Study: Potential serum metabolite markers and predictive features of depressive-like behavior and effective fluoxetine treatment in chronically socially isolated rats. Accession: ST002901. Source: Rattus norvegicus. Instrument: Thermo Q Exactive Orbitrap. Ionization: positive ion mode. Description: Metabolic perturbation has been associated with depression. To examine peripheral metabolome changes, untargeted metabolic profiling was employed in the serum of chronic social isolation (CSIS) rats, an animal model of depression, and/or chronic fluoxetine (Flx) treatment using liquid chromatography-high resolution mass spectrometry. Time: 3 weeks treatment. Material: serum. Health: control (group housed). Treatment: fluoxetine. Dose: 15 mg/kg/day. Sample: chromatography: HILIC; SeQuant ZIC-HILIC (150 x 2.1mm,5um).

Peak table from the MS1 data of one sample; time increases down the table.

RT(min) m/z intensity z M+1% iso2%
2.14 125.0078 4.0e4 - - -
2.19 534.1443 1.2e6 - - -
2.19 128.0617 1.1e6 1 9 -
2.19 225.0809 1.1e6 - - -
2.19 224.0980 7.9e5 - - -
2.19 207.0669 6.4e5 - - -
2.19 141.0098 6.0e5 1 11 30
2.19 115.0538 5.8e5 1 12 -
2.19 612.2908 5.2e5 - - -
2.19 154.0773 4.4e5 - - -
2.19 224.1011 4.4e5 - - -
2.19 447.1581 4.2e5 1 35 69
2.19 536.1411 4.0e5 - - -
2.19 207.0648 3.6e5 - - -
2.19 224.0618 3.0e5 - - -
2.19 227.0779 3.0e5 - - -
2.19 67.0416 2.9e5 - - -
2.19 144.0930 2.7e5 - - -
2.19 125.0203 2.2e5 - - -
2.19 116.0614 2.2e5 - - -
2.19 207.0698 2.1e5 - - -
2.19 311.0682 1.5e5 - - -
2.19 219.1736 1.3e5 - - -
2.19 138.0095 1.2e5 - - -
2.19 284.3302 1.2e5 - - -
2.19 137.0142 1.0e5 - - -
2.19 83.0513 9.9e4 - - -
2.19 223.0749 9.5e4 - - -
2.19 83.0681 9.2e4 - - -
2.19 77.0375 7.2e4 - - -
2.19 106.0648 6.9e4 - - -
2.19 368.4236 6.9e4 - - -
2.19 67.0539 6.5e4 - - -
2.19 164.0371 5.2e4 - - -
2.19 65.0380 3.2e4 - - -
2.24 209.0632 2.3e5 - - -
2.24 125.0103 1.6e5 - - -
2.24 66.0338 1.1e5 - - -
2.24 144.0651 8.7e4 - - -
2.24 110.0197 5.8e4 - - -
2.30 83.0521 8.8e4 - - -
2.30 156.0805 5.8e4 - - -
2.35 84.0572 6.7e5 - - -
2.35 146.9799 5.4e5 - - -
2.35 108.0679 3.7e5 - - -
2.35 295.1641 2.4e5 - - -
2.35 141.1019 2.1e5 - - -
2.35 83.0645 1.5e5 - - -
2.35 226.1432 1.0e5 - - -
2.35 88.1118 6.7e4 - - -
2.35 79.0415 6.1e4 - - -
2.35 82.0525 4.9e4 - - -
2.41 160.0964 4.4e5 - - -
2.41 440.1932 4.0e5 1 22 36
2.41 231.1331 2.4e5 - - -
2.41 134.0808 2.2e5 - - -
2.41 137.0594 1.4e5 - - -
2.41 502.1582 1.3e5 - - -
2.41 83.0529 1.0e5 - - -
2.41 83.0688 1.0e5 - - -
2.41 206.1017 1.0e5 - - -
2.41 388.1319 8.3e4 - - -
2.41 209.0914 6.9e4 - - -
2.41 236.0830 5.7e4 - - -
2.41 80.0494 5.1e4 - - -
2.46 116.0703 1.1e6 1 6 -
2.46 146.0809 9.4e5 1 6 -
2.46 223.1437 1.0e5 - - -
2.46 125.0707 8.0e4 - - -
2.46 127.0863 2.0e4 - - -
2.52 217.1178 6.6e5 - - -
2.52 279.0823 4.9e5 - - -
2.52 261.1437 3.9e5 - - -
2.52 281.1487 3.1e5 - - -
2.52 110.0599 2.5e5 - - -
2.52 198.0757 2.1e5 - - -
2.52 510.2686 1.7e5 - - -
2.52 202.1069 8.4e4 - - -
2.52 112.0754 8.0e4 - - -
2.52 215.0846 7.4e4 - - -
2.52 126.0546 5.4e4 - - -
2.52 236.0583 5.1e4 - - -
2.52 387.1385 5.0e4 - - -
2.52 234.0789 4.9e4 - - -
2.52 169.0968 4.3e4 - - -
2.52 420.2212 4.1e4 - - -
2.52 172.0964 3.3e4 - - -
2.52 184.0965 3.1e4 - - -
2.52 129.1019 2.6e4 - - -
2.52 133.0632 2.5e4 - - -
2.57 307.0737 2.2e5 - - -
2.57 112.0503 9.9e4 - - -
2.57 162.0758 9.2e4 - - -
2.57 264.1433 8.6e4 - - -
2.57 154.0607 7.7e4 - - -
2.57 229.1176 6.1e4 - - -
2.57 608.3837 5.3e4 - - -
2.57 186.0756 3.8e4 - - -
2.63 144.0651 4.1e5 1 8 -
2.63 168.0764 2.4e5 - - -
2.63 267.0966 2.3e5 - - -
2.63 260.1485 9.9e4 - - -
2.63 331.9858 9.2e4 - - -
2.63 126.0659 8.2e4 - - -
2.63 183.0760 7.9e4 - - -
2.63 627.5331 7.6e4 1 51 -
2.63 340.1566 7.5e4 - - -
2.63 252.0527 6.4e4 - - -
2.63 85.0394 4.5e4 - - -
2.63 151.0749 4.1e4 - - -
2.63 250.1277 3.6e4 - - -
2.63 234.1845 2.9e4 - - -
2.63 278.1589 2.9e4 - - -
2.63 304.1568 2.8e4 - - -
2.63 199.1800 2.2e4 - - -
2.68 104.1067 1.5e6 1 5 -
2.68 144.9818 1.4e6 - - -
2.68 132.0474 7.0e5 - - -
2.68 373.1333 6.6e5 - - -
2.68 88.0390 5.8e5 - - -
2.68 258.0785 5.5e5 - - -
2.68 108.0474 5.2e5 - - -
2.68 74.0963 4.7e5 - - -
2.68 342.3354 4.5e5 1 17 -
2.68 90.0369 4.5e5 - - -
2.68 130.0859 3.9e5 - - -
2.68 366.3352 2.4e5 - - -
2.68 375.1301 2.3e5 - - -
2.68 113.0342 2.1e5 - - -
2.68 370.3665 2.1e5 1 27 -
2.68 206.1017 1.7e5 - - -
2.68 237.1048 1.6e5 - - -
2.68 598.4297 1.3e5 - - -
2.68 601.2633 1.2e5 - - -
2.68 390.3352 1.2e5 1 23 -
2.68 126.0216 9.4e4 - - -
2.68 118.1223 8.7e4 - - -
2.68 120.0805 8.2e4 - - -
2.68 144.1016 7.7e4 - - -
2.68 241.0811 6.6e4 - - -
2.68 244.1172 6.4e4 - - -
2.68 212.1486 6.4e4 - - -
2.68 188.0912 5.6e4 - - -
2.68 141.1131 5.4e4 - - -
2.68 158.1171 5.0e4 - - -
2.68 430.3748 4.8e4 - - -
2.68 100.0390 4.6e4 - - -
2.68 171.1376 4.5e4 - - -
2.68 328.3198 4.1e4 - - -
2.68 226.1063 4.1e4 - - -
2.68 301.1171 4.1e4 - - -
2.68 151.0961 4.0e4 - - -
2.68 123.0802 3.8e4 - - -
2.68 97.0394 3.7e4 - - -
2.68 128.1066 3.4e4 - - -
2.68 204.1226 3.3e4 - - -
2.68 284.2211 3.2e4 - - -
2.68 294.2265 3.0e4 - - -
2.68 136.1117 2.9e4 - - -
2.68 209.1377 2.7e4 - - -
2.68 188.0700 2.7e4 - - -
2.68 216.1224 2.7e4 - - -
2.68 285.3336 2.5e4 - - -
2.68 114.0547 2.2e4 - - -
2.68 217.0966 2.2e4 - - -
2.68 198.1120 2.0e4 - - -
2.74 649.4739 1.6e6 1 48 -
2.74 129.0655 8.9e5 - - -
2.74 172.0397 4.5e5 - - -
2.74 255.1330 4.3e5 - - -
2.74 127.0386 4.0e5 - - -
2.74 245.0944 2.7e5 1 15 -
2.74 210.1482 2.4e5 - - -
2.74 289.0908 1.7e5 - - -
2.74 181.0966 1.5e5 - - -
2.74 242.0748 1.4e5 1 15 -
2.74 152.0701 1.1e5 - - -
2.74 247.0740 9.9e4 - - -
2.74 228.1951 9.2e4 - - -
2.74 87.0550 8.9e4 - - -
2.74 368.3509 8.7e4 - - -
2.74 255.1117 8.5e4 - - -
2.74 124.0390 5.9e4 - - -
2.74 369.3504 5.6e4 - - -
2.74 166.0858 5.6e4 - - -
2.74 384.3459 5.6e4 - - -
2.74 209.1280 5.3e4 - - -
2.74 182.9847 5.0e4 - - -
2.74 111.0550 4.8e4 - - -
2.74 133.1049 4.6e4 - - -
2.74 338.3405 4.6e4 - - -
2.74 138.0910 4.5e4 - - -
2.74 152.1066 4.3e4 - - -
2.74 227.1018 4.1e4 - - -
2.74 235.0890 4.0e4 - - -
2.74 119.0894 3.9e4 - - -
2.74 246.1330 3.6e4 - - -
2.74 222.1133 3.6e4 - - -
2.74 267.1708 3.4e4 - - -
2.74 180.1014 3.2e4 - - -
2.74 106.0523 3.2e4 - - -
2.74 146.0267 2.9e4 - - -
2.74 71.0127 2.7e4 - - -
2.74 272.1847 2.7e4 - - -
2.74 243.1332 2.7e4 - - -
2.74 299.1593 2.6e4 - - -
2.74 599.5010 2.6e4 - - -
2.74 356.3510 2.6e4 - - -
2.74 125.1070 2.5e4 - - -
2.74 158.0960 2.3e4 - - -
2.74 362.1795 2.3e4 - - -
2.74 285.1433 2.3e4 - - -
2.74 86.0233 2.3e4 - - -
2.74 251.1021 2.2e4 - - -
2.74 347.1226 2.2e4 - - -
2.74 131.1621 2.1e4 - - -
2.79 400.1144 1.3e6 1 21 27
2.79 163.0498 1.0e6 - - -
2.79 140.0339 5.0e5 - - -
2.79 251.0840 4.3e5 - - -
2.79 147.0549 3.0e5 - - -
2.79 249.0896 1.6e5 - - -
2.79 176.0913 1.4e5 - - -
2.79 173.0845 1.2e5 - - -
2.79 174.0757 1.1e5 - - -
2.79 124.0754 1.1e5 - - -
2.79 204.0862 5.7e4 - - -
2.79 876.5548 5.2e4 - - -
2.79 259.1283 4.1e4 - - -
2.79 182.0808 3.5e4 - - -
2.79 278.1742 3.3e4 - - -
2.79 136.0754 2.2e4 - - -
2.79 154.0688 2.0e4 - - -
2.85 414.1299 5.9e5 1 23 29
2.85 208.0963 1.3e5 - - -
2.85 558.3115 8.9e4 - - -
2.85 159.0760 6.0e4 - - -
2.85 168.0649 5.3e4 - - -
2.85 515.3132 3.9e4 - - -
2.85 209.1169 3.9e4 - - -
2.90 130.0496 1.3e6 - - -
2.90 466.3147 7.7e5 1 28 -
2.90 483.3413 5.3e5 - - -
2.90 213.1229 4.6e5 - - -
2.90 146.0597 3.7e5 - - -
2.90 170.1170 2.2e5 - - -
2.90 177.0542 1.5e5 - - -
2.90 148.0389 1.4e5 - - -
2.90 207.0756 1.2e5 - - -
2.90 83.0805 7.1e4 - - -
2.90 154.0857 5.5e4 - - -
2.96 454.2089 1.4e6 - - -
2.96 116.0525 4.4e5 - - -
2.96 171.0761 1.9e5 - - -
2.96 114.0369 1.8e5 - - -
3.01 317.0610 1.4e6 - - -
3.01 168.0607 2.7e5 - - -
3.01 120.0653 2.6e5 - - -
3.01 145.0314 2.3e5 - - -
3.01 84.0441 2.2e5 - - -
3.07 84.0572 7.2e5 - - -
3.07 83.0579 6.3e5 - - -
3.07 554.1524 5.5e5 - - -
3.07 238.0686 5.4e5 - - -
3.07 357.1565 4.0e5 - - -
3.07 238.0437 2.4e5 - - -
3.07 238.1565 2.3e5 - - -
3.12 238.1375 9.6e5 - - -
3.12 130.0773 4.5e5 - - -
3.12 143.0070 3.7e5 - - -
3.12 83.0566 2.3e5 - - -
3.12 125.0087 1.8e5 - - -
3.18 115.0537 1.6e6 - - -
3.18 240.0790 1.5e6 - - -
3.18 475.1898 1.4e6 1 26 62
3.18 153.0694 1.1e6 - - -
3.18 168.0804 8.3e5 - - -
3.18 143.0853 6.0e5 - - -
3.18 101.0373 4.0e5 - - -
3.18 142.0230 3.9e5 - - -
3.18 149.0147 3.9e5 - - -
3.18 114.0102 3.6e5 - - -
3.18 142.0775 3.0e5 - - -
3.18 167.0388 2.9e5 - - -
3.18 127.0533 2.2e5 - - -
3.18 140.9913 2.0e5 - - -
3.18 179.0252 1.9e5 - - -
3.18 67.0537 1.9e5 - - -
3.18 171.0802 1.6e5 - - -
3.23 60.0230 1.5e6 - - -
3.23 129.0696 1.4e6 1 11 -
3.23 141.0098 1.4e6 - - -
3.23 140.0259 1.2e6 - - -
3.23 721.2103 1.0e6 - - -
3.23 154.0773 9.3e5 - - -
3.23 116.0611 9.2e5 - - -
3.23 723.2054 7.7e5 - - -
3.23 177.0461 5.5e5 - - -
3.23 248.0831 5.4e5 - - -
3.23 144.0930 5.3e5 - - -
3.23 237.0910 5.3e5 - - -
3.23 118.0648 4.9e5 - - -
3.23 137.0141 4.3e5 - - -
3.23 172.0879 3.7e5 - - -
3.23 91.9501 3.1e5 - - -
3.23 182.0362 2.6e5 - - -
3.23 144.0565 2.4e5 - - -
3.23 60.2738 2.3e5 - - -
3.23 91.0531 2.2e5 - - -
3.23 89.0375 2.2e5 - - -
3.23 192.0568 1.8e5 - - -
3.23 65.0378 1.6e5 - - -
3.28 238.1222 1.5e6 - - -
3.28 115.0530 1.4e6 - - -
3.28 587.1726 1.3e6 - - -
3.28 238.1259 9.6e5 - - -
3.28 589.1697 8.5e5 - - -
3.28 125.0102 7.0e5 - - -
3.28 138.9942 4.2e5 - - -
3.28 141.0694 3.9e5 - - -
3.28 185.1197 2.6e5 - - -
3.44 335.0208 5.8e5 - - -
3.44 227.1019 4.6e5 - - -
3.44 170.1171 3.9e5 - - -
3.44 640.4398 3.3e5 - - -
3.44 250.4584 2.9e5 - - -
3.44 120.0653 2.8e5 - - -
3.44 152.0702 2.3e5 - - -
3.44 184.0600 1.6e5 - - -
3.44 416.1266 8.5e4 - - -
3.50 61.0429 1.0e6 - - -
3.50 61.0431 7.4e5 - - -
3.50 284.3304 7.0e5 - - -
3.50 61.0524 5.1e5 - - -
3.50 61.0349 4.8e5 - - -
3.50 773.5258 3.9e5 1 59 -
3.50 102.0686 3.3e5 - - -
3.50 777.5196 2.6e5 - - -
3.50 267.1333 2.5e5 - - -
3.50 61.0456 2.4e5 - - -
3.50 61.0338 2.0e5 - - -
3.50 61.0509 1.9e5 - - -
3.50 350.2678 1.5e5 - - -
3.50 110.0198 1.2e5 - - -
3.50 79.0501 8.7e4 - - -
3.50 119.0893 5.8e4 - - -
3.55 103.0630 1.1e6 - - -
3.55 219.1736 3.9e5 1 21 -
3.55 102.0728 1.0e5 - - -
3.60 102.0624 6.1e5 - - -
3.60 115.0540 3.5e5 1 15 -
3.60 102.0614 2.3e5 - - -
3.60 72.0806 1.7e5 - - -
3.60 61.0313 1.5e5 - - -
3.60 390.3351 1.4e5 - - -
3.65 363.2087 1.1e6 1 22 -
3.65 121.0281 9.0e5 - - -
3.65 253.0477 6.1e5 - - -
3.65 139.0498 5.5e5 - - -
3.65 244.0269 4.1e5 - - -
3.65 196.0598 3.8e5 - - -
3.65 325.2262 3.3e5 - - -
3.65 88.0755 1.8e5 - - -
3.65 294.0626 1.8e5 - - -
3.65 174.1273 1.4e5 - - -
3.71 286.3094 1.2e6 - - -
3.71 151.0610 6.8e5 - - -
3.71 144.0651 5.3e5 - - -
3.71 244.1901 4.5e5 - - -
3.71 299.1589 3.7e5 - - -
3.71 283.1027 1.9e5 - - -
3.71 389.2243 1.1e5 - - -
3.76 83.0580 7.0e5 - - -
3.76 60.0445 5.3e5 - - -
3.76 168.0650 2.1e5 - - -
3.76 130.0495 1.8e5 - - -
3.82 104.1067 9.1e5 - - -
3.82 84.0572 7.9e5 - - -
3.82 221.1312 7.4e5 - - -
3.82 64.0158 5.8e5 - - -
3.82 257.1122 5.3e5 - - -
3.82 71.9889 4.0e5 - - -
3.82 79.0289 3.3e5 - - -
3.82 105.0421 3.1e5 - - -
3.82 131.0158 2.8e5 - - -
3.87 152.0494 1.5e6 - - -
3.87 636.2688 1.3e6 - - -
3.87 147.0914 1.1e6 - - -
3.87 254.0929 1.1e6 - - -
3.87 224.1032 6.4e5 - - -
3.87 83.0576 6.2e5 - - -
3.87 223.0946 6.2e5 - - -
3.87 77.0374 6.0e5 - - -
3.87 120.0805 4.9e5 - - -
3.87 105.0689 4.7e5 - - -
3.87 118.0648 4.4e5 - - -
3.87 220.1029 3.7e5 - - -
3.87 103.0531 3.6e5 - - -
3.87 225.1056 3.6e5 - - -
3.87 91.0531 1.2e5 - - -
